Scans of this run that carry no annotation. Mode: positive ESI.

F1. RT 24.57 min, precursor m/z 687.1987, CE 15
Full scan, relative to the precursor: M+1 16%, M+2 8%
strong (>30%): 432.0841 356.0714 344.0139 343.0132 342.0157 341.0161 283.0465 223.0818
medium (5-30%): 687.1944 433.0771 431.0861 429.0882 402.9823 358.0710 357.0675 208.0339 207.0348 147.0669

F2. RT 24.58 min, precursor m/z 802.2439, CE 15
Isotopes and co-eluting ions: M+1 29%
strong (>30%): 504.3907 283.9469 277.1669
medium (5-30%): 796.0626 784.4658 665.4208 573.6165 566.5356 538.7228 506.8797 481.8459 404.2653 309.2793 239.1218 185.0750 176.8746 112.8959 102.8604

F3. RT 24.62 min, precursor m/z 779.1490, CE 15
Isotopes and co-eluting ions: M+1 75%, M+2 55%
strong (>30%): 779.1497
medium (5-30%): 748.4719 746.2847 685.9687 653.4478 597.6056 585.4562 584.3906 581.9671 523.4672 510.9145 509.4482 478.8182 412.9584 328.1299 326.8998 177.1140 139.9003

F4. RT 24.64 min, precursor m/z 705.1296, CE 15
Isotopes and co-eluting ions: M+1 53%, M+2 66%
strong (>30%): 705.1277
medium (5-30%): 680.5777 636.2756 591.0123 488.7517 225.1248 207.0350 124.1104
weak (<5%): 678.4890 674.4346 603.1632 528.2734 493.0397 420.3365 352.8697 300.8332 286.7707 267.9995

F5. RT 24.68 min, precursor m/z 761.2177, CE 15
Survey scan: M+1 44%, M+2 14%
strong (>30%): 343.0175 342.0156 341.0155 283.0490 282.0507 281.0521 221.0841 147.0650
medium (5-30%): 761.2155 505.1009 417.0359 416.0374 355.0725 326.9642 284.0485 222.0859 207.0342 149.0449

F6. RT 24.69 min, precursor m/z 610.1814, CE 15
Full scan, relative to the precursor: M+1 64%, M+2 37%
strong (>30%): 356.0703 355.0687 281.0515 267.0002 266.9951 221.0851 147.0658
medium (5-30%): 401.9861 400.9880 400.9791 357.0670 326.9644 283.0441 282.0506 268.9984 267.9980 222.0836 207.0353

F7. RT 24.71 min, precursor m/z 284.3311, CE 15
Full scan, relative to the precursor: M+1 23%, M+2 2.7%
strong (>30%): 284.3290
medium (5-30%): 251.9699 250.9680 241.2386 214.1179 211.0952 199.0972 192.9809 185.0981 183.1018 179.9690 178.9650 170.0797 165.1350 136.0848
weak (<5%): 268.9725 229.1963 189.1283

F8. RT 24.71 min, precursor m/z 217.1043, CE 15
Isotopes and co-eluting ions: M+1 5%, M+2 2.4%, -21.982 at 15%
strong (>30%): 170.9015
medium (5-30%): 200.1409 190.1235 189.0717 176.9793 172.1105 170.0950 163.1258 156.0796 144.0804 141.0128 128.0661 119.0622

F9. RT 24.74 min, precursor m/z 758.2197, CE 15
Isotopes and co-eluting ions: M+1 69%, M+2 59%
strong (>30%): 341.0180 281.0500 221.0847
medium (5-30%): 758.2167 505.1049 503.1055 430.0874 429.0848 416.0339 415.0389 415.0320 355.0706 342.0207 326.9633 283.0482 282.0517 207.0325 147.0659

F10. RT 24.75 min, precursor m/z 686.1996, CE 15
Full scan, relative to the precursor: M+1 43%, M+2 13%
strong (>30%): 431.0869 430.0853 343.0164 342.0161 341.0174 221.0855 208.0319 207.0337
medium (5-30%): 686.2054 356.0744 355.0658 344.0152 342.0230 281.0508 267.9988 266.9970 222.0834 147.0655

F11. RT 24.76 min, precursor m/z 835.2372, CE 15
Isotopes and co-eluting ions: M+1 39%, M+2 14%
strong (>30%): 357.0677 356.0726 355.0701 343.0152 283.0453 282.0509 281.0507 267.0006 221.0852
medium (5-30%): 835.2402 429.0908 358.0647 341.0152 267.9993 222.0850 209.0282 208.0299 207.0317

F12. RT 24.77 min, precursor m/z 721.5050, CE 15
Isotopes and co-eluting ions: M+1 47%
strong (>30%): 715.8525 706.6957 644.4836 590.4133 569.2288 551.4959 486.4020 429.8266 413.1637 362.9655 273.9271 270.3183 268.1868 207.0354 162.9027 162.7998 139.9272 130.1337

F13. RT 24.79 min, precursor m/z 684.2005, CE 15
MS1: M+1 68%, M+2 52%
strong (>30%): 429.0877 355.0702 342.0171 341.0182 221.0852 207.0319
medium (5-30%): 684.1993 431.0888 430.0888 400.9843 357.0705 356.0690 343.0190 343.0104 281.0514 267.9998 266.9990 147.0664

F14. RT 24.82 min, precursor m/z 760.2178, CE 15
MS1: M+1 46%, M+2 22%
strong (>30%): 343.0147 342.0199 341.0167 282.0537 281.0518 221.0848 207.0327 147.0664
medium (5-30%): 760.2131 505.0996 431.0862 326.9642 283.0521 283.0446 282.0460 266.9987 222.0851 208.0341

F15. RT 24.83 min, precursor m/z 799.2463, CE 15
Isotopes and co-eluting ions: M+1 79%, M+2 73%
strong (>30%): 799.2481 797.7406 762.4235 756.3055 695.6088 666.5300 649.6073 565.7082 316.8042 300.0671 289.1985 268.3027 209.1113 130.0789
medium (5-30%): 753.5194 689.4622 219.2118 132.0875

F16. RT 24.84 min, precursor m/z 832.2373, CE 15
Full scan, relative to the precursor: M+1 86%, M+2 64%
strong (>30%): 356.0707 355.0696 281.0513 221.0834
medium (5-30%): 832.2458 429.0877 415.0402 400.9834 357.0660 341.0182 326.9673 283.0499 282.0505 267.9970 266.9984 222.0869 207.0330 147.0656

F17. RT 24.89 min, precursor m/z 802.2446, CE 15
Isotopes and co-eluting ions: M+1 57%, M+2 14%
strong (>30%): 787.3072 769.2115 747.5529 723.8821 681.6823 667.4294 645.2133 612.5997 608.7302 547.4908 540.5474 508.3768 405.8746 153.1629
medium (5-30%): 648.5317 634.9402 484.3158 181.0831

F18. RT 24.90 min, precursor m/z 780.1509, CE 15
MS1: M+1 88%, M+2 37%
strong (>30%): 780.1541 618.6110
medium (5-30%): 778.0432 735.3807 726.9132 721.2645 692.7860 647.0245 637.5300 622.1625 523.4692 509.4561 509.4471 506.3378 467.1272 448.5116 174.8873 112.8937

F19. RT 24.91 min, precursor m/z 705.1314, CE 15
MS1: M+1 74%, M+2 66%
strong (>30%): 705.1306
medium (5-30%): 670.6877 626.5591 588.4002 446.4919 431.0838 365.1598 343.0115 283.2580 282.0564 281.7372 246.1698 244.7852 200.1388 199.1034 176.8771 139.9159 132.0994

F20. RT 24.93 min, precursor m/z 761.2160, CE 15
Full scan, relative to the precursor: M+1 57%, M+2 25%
strong (>30%): 761.2160 498.3165 343.0148 342.0137 283.0490 282.0516 281.0516 207.0305
medium (5-30%): 505.1032 432.0923 431.0805 355.0676 341.0205 341.0107 327.9674 326.9673 223.0796 221.0852

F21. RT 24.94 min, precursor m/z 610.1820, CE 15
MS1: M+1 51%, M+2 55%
strong (>30%): 355.0677 281.0517 266.9996 221.0818 147.0663
medium (5-30%): 610.1757 401.9880 400.9819 384.9518 357.0708 356.0729 283.0476 282.0484 267.9970 225.0449 221.0895 207.0321 149.0469

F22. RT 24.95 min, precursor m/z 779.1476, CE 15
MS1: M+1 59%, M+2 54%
strong (>30%): 779.1509 779.1364
medium (5-30%): 675.0624 652.9254 566.3248 556.1284
weak (<5%): 771.9913 711.3195 674.8351 674.3527 591.0227 549.4951 513.4305 492.5073 479.4223 456.1785 360.2039 109.0832

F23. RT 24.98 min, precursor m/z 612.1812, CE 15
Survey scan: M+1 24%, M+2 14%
strong (>30%): 358.0657 357.0726 357.0637 355.0697 282.0524 281.0512 267.9973 266.9968 221.0866
medium (5-30%): 416.0385 402.9849 356.0764 356.0683 326.9674 281.0449 270.9761 222.0874 207.0331

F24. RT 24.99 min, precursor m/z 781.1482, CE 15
strong (>30%): 781.1536
medium (5-30%): 779.1542 738.5300 720.0519 679.9520 650.1967 611.0272 579.5350 537.4930 535.4709 509.4571 505.4372 499.1493 432.7176 425.4129 368.8185 272.9770 176.8766

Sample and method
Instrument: Waters SYNAPT G2-S
